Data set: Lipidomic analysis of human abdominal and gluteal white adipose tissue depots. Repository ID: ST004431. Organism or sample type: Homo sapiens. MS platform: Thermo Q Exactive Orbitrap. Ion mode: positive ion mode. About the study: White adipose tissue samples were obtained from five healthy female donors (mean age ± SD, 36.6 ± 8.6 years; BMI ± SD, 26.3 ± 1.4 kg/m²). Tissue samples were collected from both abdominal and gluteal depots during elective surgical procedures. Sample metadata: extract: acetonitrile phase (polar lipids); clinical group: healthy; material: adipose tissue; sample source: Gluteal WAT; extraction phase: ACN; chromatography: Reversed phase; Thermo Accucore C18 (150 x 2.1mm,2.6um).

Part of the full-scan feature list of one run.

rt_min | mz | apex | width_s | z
12.22 | 1080.7425 | 1.6e5 | 11 | -
12.22 | 854.4820 | 1.6e5 | 11 | -
12.22 | 836.5752 | 1.5e5 | 19 | -
12.22 | 881.5028 | 1.4e5 | 11 | -
12.22 | 822.5407 | 1.2e5 | 11 | -
12.22 | 696.6523 | 1.2e5 | 11 | -
12.22 | 339.2897 | 1.2e5 | 43 | -
12.22 | 464.3749 | 1.2e5 | 224 | -
12.22 | 1000.4876 | 1.1e5 | 11 | -
12.22 | 294.2410 | 1.1e5 | 148 | -
12.22 | 363.2286 | 8.9e4 | 67 | -
12.22 | 476.3301 | 8.6e4 | 272 | -
12.22 | 696.5799 | 8.1e4 | 24 | -
12.22 | 682.4872 | 7.7e4 | 48 | -
12.22 | 363.2940 | 7.3e4 | 353 | -
12.22 | 252.9977 | 7.2e4 | 62 | -
12.22 | 866.7794 | 7.1e4 | 21 | -
12.26 | 563.4660 | 5.6e5 | 11 | -
12.26 | 771.6378 | 3.7e5 | 21 | -
12.26 | 800.5600 | 3.1e5 | 13 | -
12.26 | 822.5996 | 2.0e5 | 13 | -
12.26 | 537.3575 | 1.1e5 | 113 | -
12.26 | 257.1000 | 7.5e4 | 24 | -
12.26 | 285.2429 | 7.1e4 | 45 | -
12.31 | 352.2467 | 1.4e5 | 396 | -
12.31 | 522.3856 | 1.3e5 | 121 | -
12.31 | 629.5559 | 8.7e4 | 22 | -
12.31 | 414.1839 | 8.1e4 | 623 | -
12.35 | 636.5575 | 5.4e5 | 13 | 1
12.35 | 641.5127 | 5.1e5 | 13 | 1
12.35 | 676.5279 | 2.8e5 | 16 | 1
12.39 | 864.6496 | 1.7e5 | 22 | 1
12.39 | 700.5750 | 1.2e5 | 48 | -
12.39 | 359.2053 | 7.7e4 | 35 | -
12.39 | 356.9104 | 7.7e4 | 340 | -
12.39 | 360.1511 | 6.6e4 | 114 | -
12.44 | 732.5912 | 3.3e5 | 22 | 1
12.49 | 631.4924 | 2.6e5 | 16 | 1
12.49 | 626.5370 | 2.6e5 | 16 | 1
12.49 | 621.4510 | 1.4e5 | 22 | -
12.49 | 574.5419 | 1.2e5 | 11 | -
12.49 | 714.4707 | 9.6e4 | 1038 | -
12.49 | 654.5698 | 8.1e4 | 11 | -
12.49 | 375.3226 | 7.7e4 | 280 | -
12.53 | 605.4766 | 4.7e5 | 24 | 1
12.53 | 600.5211 | 4.4e5 | 32 | 1
12.53 | 437.3468 | 3.8e5 | 229 | -
12.53 | 358.2017 | 2.4e5 | 580 | -
12.53 | 840.5112 | 2.2e5 | 14 | -
12.53 | 908.4993 | 1.3e5 | 11 | -
12.53 | 324.2176 | 1.2e5 | 540 | -
12.53 | 784.6243 | 9.0e4 | 38 | -
12.53 | 824.6521 | 7.9e4 | 32 | -
12.53 | 412.8541 | 5.3e4 | 24 | -
12.58 | 939.7643 | 4.2e5 | 11 | 1
12.58 | 738.5430 | 1.3e5 | 14 | -
12.62 | 901.6388 | 1.3e5 | 19 | -
12.62 | 826.6310 | 9.1e4 | 14 | -
12.62 | 328.2486 | 6.8e4 | 73 | -
12.62 | 637.9710 | 6.4e4 | 54 | -
12.67 | 913.7479 | 2.0e5 | 13 | -
12.67 | 577.4811 | 8.0e4 | 14 | -
12.67 | 615.9584 | 7.7e4 | 133 | -
12.67 | 497.4257 | 5.9e4 | 22 | -
12.71 | 772.5874 | 3.2e5 | 16 | 1
12.71 | 946.5757 | 1.9e5 | 19 | 1
12.71 | 826.5741 | 1.5e5 | 21 | 1
12.71 | 895.5779 | 1.4e5 | 16 | -
12.71 | 868.5574 | 1.1e5 | 16 | -
12.71 | 1014.5627 | 9.0e4 | 13 | -
12.71 | 572.8486 | 6.0e4 | 30 | -
12.76 | 778.5765 | 3.5e5 | 13 | -
12.76 | 788.6948 | 2.9e5 | 16 | 1
12.76 | 788.6783 | 2.0e5 | 16 | -
12.76 | 689.5343 | 1.4e5 | 54 | 1
12.76 | 734.6051 | 7.8e4 | 13 | -
12.76 | 340.3944 | 6.6e4 | 68 | -
12.76 | 492.8853 | 6.3e4 | 16 | -
12.80 | 684.5792 | 9.6e4 | 54 | -
12.80 | 312.2538 | 6.0e4 | 24 | -
12.85 | 776.5579 | 3.5e5 | 16 | 1
12.85 | 728.5179 | 2.3e5 | 452 | -
12.85 | 798.5399 | 1.8e5 | 16 | -
12.85 | 852.5708 | 8.9e4 | 13 | -
12.85 | 400.1824 | 8.6e4 | 192 | -
12.85 | 317.8863 | 7.0e4 | 310 | -
12.89 | 922.2922 | 4.7e5 | 11 | 1
12.89 | 807.5664 | 2.7e5 | 13 | -
12.89 | 659.4833 | 8.1e4 | 286 | -
12.89 | 615.4884 | 6.6e4 | 43 | -
12.94 | 849.6084 | 2.7e5 | 16 | 1
12.94 | 945.7129 | 1.5e5 | 13 | -
12.94 | 926.5103 | 1.3e5 | 11 | -
12.94 | 566.5524 | 1.2e5 | 11 | -
12.94 | 631.5765 | 1.2e5 | 11 | -
12.94 | 917.5972 | 9.3e4 | 13 | -
12.94 | 712.6106 | 9.2e4 | 89 | -
12.94 | 483.3427 | 7.6e4 | 235 | -
12.94 | 429.3738 | 7.1e4 | 41 | -
12.98 | 858.5224 | 2.5e5 | 11 | -
